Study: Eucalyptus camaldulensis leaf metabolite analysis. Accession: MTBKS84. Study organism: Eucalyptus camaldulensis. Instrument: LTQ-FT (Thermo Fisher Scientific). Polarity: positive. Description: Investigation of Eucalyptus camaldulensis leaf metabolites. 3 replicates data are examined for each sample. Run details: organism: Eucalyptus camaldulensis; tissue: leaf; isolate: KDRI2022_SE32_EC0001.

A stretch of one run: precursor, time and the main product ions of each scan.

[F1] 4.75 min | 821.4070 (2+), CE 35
DOMINANT, > 30 %: 812.6848, 682.4568, 668.5291, 804.7103, 1246.5416, 1133.4974, 1169.4688, 1226.4429, 738.7929 | INTERMEDIATE, 10–30 %: 799.0930, 1227.5405, 1170.5967, 803.9374, 733.4467, 478.2758, 1247.6631, 725.1035, 747.3881

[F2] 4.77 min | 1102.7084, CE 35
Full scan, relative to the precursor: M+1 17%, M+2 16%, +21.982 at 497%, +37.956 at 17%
DOMINANT, > 30 %: 666.3645, 665.2864, 1084.5663, 648.3405 | INTERMEDIATE, 10–30 %: 1044.5707, 485.3305, 647.3990, 892.5762, 893.4727, 486.2466 | MINOR, ≤ 10 %: 971.7367, 608.4654, 1074.4976, 989.4561, 1043.6891, 504.2347, 1060.2979, 487.2772

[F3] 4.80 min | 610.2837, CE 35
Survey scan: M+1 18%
DOMINANT, > 30 %: 448.2086, 397.2353, 449.2167, 398.2465 | INTERMEDIATE, 10–30 %: 578.2738, 436.2000, 195.1335, 577.2747, 365.2023 | MINOR, ≤ 10 %: 368.2297, 366.2006, 437.3058, 236.1454, 369.3107, 592.3030, 196.1958, 435.4916, 224.1467

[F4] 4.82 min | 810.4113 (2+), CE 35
DOMINANT, > 30 %: 736.5405, 680.0246 | INTERMEDIATE, 10–30 %: 1164.5029, 788.0838, 666.0038, 722.5427 | MINOR, ≤ 10 %: 1221.5779, 1165.5280, 1065.5226, 727.6653, 793.5366, 994.4705, 792.7773, 1222.6670, 1066.5166, 456.3190, 308.2574, 671.3129

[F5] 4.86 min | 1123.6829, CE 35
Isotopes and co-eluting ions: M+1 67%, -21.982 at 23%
DOMINANT, > 30 %: 1065.6111 | INTERMEDIATE, 10–30 %: 1105.6689 | MINOR, ≤ 10 %: 994.5958, 1066.6936, 1037.5928, 1095.6582, 863.6136, 898.5182

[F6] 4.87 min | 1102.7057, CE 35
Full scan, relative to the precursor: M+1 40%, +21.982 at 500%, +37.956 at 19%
DOMINANT, > 30 %: 666.3286, 665.3566, 1084.5951, 1044.5045 | INTERMEDIATE, 10–30 %: 648.3488, 647.4391, 486.3388 | MINOR, ≤ 10 %: 485.3508, 608.3860, 1074.5420, 514.4066, 339.1792, 1043.7314, 620.3660, 487.4572, 607.4664, 971.6399, 891.8669

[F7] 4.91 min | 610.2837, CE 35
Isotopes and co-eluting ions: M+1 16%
DOMINANT, > 30 %: 448.2421, 397.2449, 449.2141, 398.2408 | INTERMEDIATE, 10–30 %: 578.3822, 195.0909, 577.3427, 436.2143, 365.2615, 368.1971 | MINOR, ≤ 10 %: 437.2487, 366.2596, 236.2249, 369.2936, 592.2914, 174.0767, 196.1423, 593.2725

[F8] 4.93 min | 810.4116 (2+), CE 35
DOMINANT, > 30 %: 736.3155, 679.9758, 736.9948, 1164.5657 | INTERMEDIATE, 10–30 %: 666.0281, 787.9377, 722.4158, 1221.5515, 1065.4521, 1165.5776, 793.5208 | MINOR, ≤ 10 %: 727.7038, 792.8282, 788.5388, 1222.6467, 994.4673, 723.0348, 1066.6310

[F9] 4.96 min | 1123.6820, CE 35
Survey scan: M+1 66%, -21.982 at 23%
DOMINANT, > 30 %: 1065.6370 | INTERMEDIATE, 10–30 %: 1105.6726 | MINOR, ≤ 10 %: 994.5870, 1037.6266, 1095.6351, 1066.6959, 863.5376

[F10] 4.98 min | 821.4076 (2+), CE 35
DOMINANT, > 30 %: 812.6462, 682.2469, 804.2866, 1226.5370, 739.0927, 1169.5597, 668.3300, 1133.5007, 682.9164, 1246.5760 | INTERMEDIATE, 10–30 %: 1227.6273, 690.9777, 478.2299, 1134.5930, 668.9424, 798.9046, 799.5740, 676.8524

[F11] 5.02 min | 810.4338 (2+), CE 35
DOMINANT, > 30 %: 736.5712, 679.9938 | INTERMEDIATE, 10–30 %: 722.5801, 1164.5436, 666.0504, 788.1324 | MINOR, ≤ 10 %: 1221.6116, 1165.6075, 1065.4561, 793.1166, 727.6757, 994.4426, 1222.7229, 308.1320, 772.8749, 1066.4183, 793.9779, 538.2625

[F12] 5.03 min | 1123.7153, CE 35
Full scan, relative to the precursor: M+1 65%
DOMINANT, > 30 %: 1065.6056 | INTERMEDIATE, 10–30 %: 1105.6305 | MINOR, ≤ 10 %: 994.7321, 1066.6682, 1095.7231, 1037.5692, 863.4315, 1061.6272

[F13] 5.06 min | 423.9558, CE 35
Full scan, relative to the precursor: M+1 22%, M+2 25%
DOMINANT, > 30 %: 382.8756 | INTERMEDIATE, 10–30 %: 310.0137, 400.3546, 311.0095, 377.9388 | MINOR, ≤ 10 %: 308.9780, 328.9070, 328.0124, 395.7975, 271.0092, 379.9868, 415.0174, 377.2853

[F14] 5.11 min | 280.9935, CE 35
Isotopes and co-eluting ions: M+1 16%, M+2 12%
DOMINANT, > 30 %: 239.8802, 237.1415, 182.9596 | INTERMEDIATE, 10–30 %: 263.1015, 222.0845, 235.0933, 253.1355, 195.1703 | MINOR, ≤ 10 %: 184.9912, 223.9950, 238.2647, 250.9665, 270.8742, 257.2635, 225.2209, 264.9084, 268.9294, 245.0959

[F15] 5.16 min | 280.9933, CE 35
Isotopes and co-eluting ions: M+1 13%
DOMINANT, > 30 %: 239.9254, 237.0898 | INTERMEDIATE, 10–30 %: 183.0913, 263.0321, 257.7527, 239.2519, 253.1102, 222.0706, 235.1227 | MINOR, ≤ 10 %: 266.0306, 195.0309, 224.0407, 201.0949, 196.9779, 225.0043, 255.1556, 260.2284, 127.0146

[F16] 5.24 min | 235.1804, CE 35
DOMINANT, > 30 %: 86.1016

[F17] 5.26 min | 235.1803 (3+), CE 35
DOMINANT, > 30 %: 86.1567

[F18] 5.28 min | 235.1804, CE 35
DOMINANT, > 30 %: 86.0800

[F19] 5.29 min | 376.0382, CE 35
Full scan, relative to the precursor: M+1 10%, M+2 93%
DOMINANT, > 30 %: 307.9619

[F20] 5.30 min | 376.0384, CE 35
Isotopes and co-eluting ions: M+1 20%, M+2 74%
DOMINANT, > 30 %: 307.9697

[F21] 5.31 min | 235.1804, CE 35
DOMINANT, > 30 %: 86.0936

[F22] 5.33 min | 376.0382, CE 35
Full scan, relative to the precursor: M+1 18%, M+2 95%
DOMINANT, > 30 %: 307.9832

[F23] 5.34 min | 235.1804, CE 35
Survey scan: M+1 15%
DOMINANT, > 30 %: 86.0943

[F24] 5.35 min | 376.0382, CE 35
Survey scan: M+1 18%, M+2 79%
DOMINANT, > 30 %: 307.9606

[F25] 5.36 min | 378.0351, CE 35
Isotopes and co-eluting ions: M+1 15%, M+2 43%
DOMINANT, > 30 %: 309.9674

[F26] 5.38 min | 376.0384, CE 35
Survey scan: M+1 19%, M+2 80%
DOMINANT, > 30 %: 307.9917

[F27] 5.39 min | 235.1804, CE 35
DOMINANT, > 30 %: 86.0849

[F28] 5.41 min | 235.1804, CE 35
DOMINANT, > 30 %: 86.0878

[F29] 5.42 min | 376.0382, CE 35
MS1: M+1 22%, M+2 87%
DOMINANT, > 30 %: 307.9590

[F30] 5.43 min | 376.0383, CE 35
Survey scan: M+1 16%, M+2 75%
DOMINANT, > 30 %: 307.9740

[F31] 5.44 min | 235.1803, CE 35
DOMINANT, > 30 %: 86.0970

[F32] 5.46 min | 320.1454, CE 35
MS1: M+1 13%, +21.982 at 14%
DOMINANT, > 30 %: 302.1642 | MINOR, ≤ 10 %: 201.1808, 185.1742, 284.1136

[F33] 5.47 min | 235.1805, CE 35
DOMINANT, > 30 %: 86.0996

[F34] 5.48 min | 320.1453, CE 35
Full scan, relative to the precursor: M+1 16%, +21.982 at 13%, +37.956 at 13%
DOMINANT, > 30 %: 302.1492 | MINOR, ≤ 10 %: 185.2023, 201.0916, 284.1442

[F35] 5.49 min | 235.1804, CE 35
DOMINANT, > 30 %: 86.1083

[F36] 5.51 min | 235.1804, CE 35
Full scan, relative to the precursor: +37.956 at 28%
DOMINANT, > 30 %: 86.1007

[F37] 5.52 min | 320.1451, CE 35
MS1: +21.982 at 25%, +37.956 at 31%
DOMINANT, > 30 %: 302.1754 | MINOR, ≤ 10 %: 185.1148, 201.1032, 284.1821

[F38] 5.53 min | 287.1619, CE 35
DOMINANT, > 30 %: 212.7861, 243.0296, 218.9975 | INTERMEDIATE, 10–30 %: 228.0318, 185.2306, 187.0397 | MINOR, ≤ 10 %: 150.8181, 269.0484

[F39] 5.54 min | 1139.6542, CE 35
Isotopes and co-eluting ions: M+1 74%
DOMINANT, > 30 %: 1081.5773, 1121.5981 | MINOR, ≤ 10 %: 1010.5957, 1053.5994, 1111.6047

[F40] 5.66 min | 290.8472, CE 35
DOMINANT, > 30 %: 206.8503 | MINOR, ≤ 10 %: 122.9888

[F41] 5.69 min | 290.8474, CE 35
DOMINANT, > 30 %: 206.8633 | MINOR, ≤ 10 %: 123.0111

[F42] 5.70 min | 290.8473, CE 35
DOMINANT, > 30 %: 206.8606 | MINOR, ≤ 10 %: 123.0272

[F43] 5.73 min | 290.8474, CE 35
DOMINANT, > 30 %: 206.8587 | MINOR, ≤ 10 %: 122.9310

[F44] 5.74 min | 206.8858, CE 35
DOMINANT, > 30 %: 122.9013

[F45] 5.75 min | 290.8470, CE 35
DOMINANT, > 30 %: 206.8598 | MINOR, ≤ 10 %: 253.0633, 122.9895

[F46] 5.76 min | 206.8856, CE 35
DOMINANT, > 30 %: 122.8929

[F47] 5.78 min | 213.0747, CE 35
DOMINANT, > 30 %: 196.0720 | INTERMEDIATE, 10–30 %: 195.1367

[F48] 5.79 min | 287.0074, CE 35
DOMINANT, > 30 %: 251.0080

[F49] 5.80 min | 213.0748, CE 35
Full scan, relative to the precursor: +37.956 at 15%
DOMINANT, > 30 %: 196.0608 | INTERMEDIATE, 10–30 %: 195.1476

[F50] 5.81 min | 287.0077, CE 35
DOMINANT, > 30 %: 251.0653 | MINOR, ≤ 10 %: 212.8853

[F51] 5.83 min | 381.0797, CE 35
DOMINANT, > 30 %: 313.0087 | INTERMEDIATE, 10–30 %: 311.9222 | MINOR, ≤ 10 %: 344.7936, 325.1817, 307.1125, 363.1048, 248.0049, 219.0274

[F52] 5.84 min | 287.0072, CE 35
DOMINANT, > 30 %: 251.0374 | MINOR, ≤ 10 %: 212.9004

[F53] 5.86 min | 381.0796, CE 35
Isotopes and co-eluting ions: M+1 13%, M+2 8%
DOMINANT, > 30 %: 313.0746, 247.9964 | INTERMEDIATE, 10–30 %: 312.0143 | MINOR, ≤ 10 %: 344.7561, 325.2930, 306.9070, 235.0865, 363.0681, 322.9823, 249.1068

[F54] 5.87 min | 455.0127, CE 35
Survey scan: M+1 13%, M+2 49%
DOMINANT, > 30 %: 322.7545, 418.8292, 320.7377, 381.0318 | INTERMEDIATE, 10–30 %: 293.0544, 307.0195, 336.7319 | MINOR, ≤ 10 %: 395.1809, 338.8583, 213.1651, 378.8446, 357.2064, 329.0004, 275.0497, 437.3469, 352.9239, 335.3167, 438.1195

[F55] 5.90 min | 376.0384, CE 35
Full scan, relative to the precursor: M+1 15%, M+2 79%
DOMINANT, > 30 %: 307.9857

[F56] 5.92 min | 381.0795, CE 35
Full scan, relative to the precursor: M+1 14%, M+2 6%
DOMINANT, > 30 %: 313.0536, 247.9750 | INTERMEDIATE, 10–30 %: 311.9541 | MINOR, ≤ 10 %: 325.1664, 235.1109, 204.9359, 219.1940

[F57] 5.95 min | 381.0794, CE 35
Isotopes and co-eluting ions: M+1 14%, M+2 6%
DOMINANT, > 30 %: 312.9621 | INTERMEDIATE, 10–30 %: 311.9326, 248.0460, 325.1926 | MINOR, ≤ 10 %: 205.1402, 219.1541, 363.0809, 283.0418, 206.0876, 235.0808

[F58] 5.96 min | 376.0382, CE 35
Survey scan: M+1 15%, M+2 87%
DOMINANT, > 30 %: 307.9895

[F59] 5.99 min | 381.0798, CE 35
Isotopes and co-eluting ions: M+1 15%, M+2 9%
DOMINANT, > 30 %: 312.9891, 311.9329 | INTERMEDIATE, 10–30 %: 205.1983, 325.1908 | MINOR, ≤ 10 %: 363.0302, 248.0155, 218.9638, 261.9135, 344.8441

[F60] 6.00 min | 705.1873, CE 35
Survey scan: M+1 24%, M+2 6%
DOMINANT, > 30 %: 543.1365
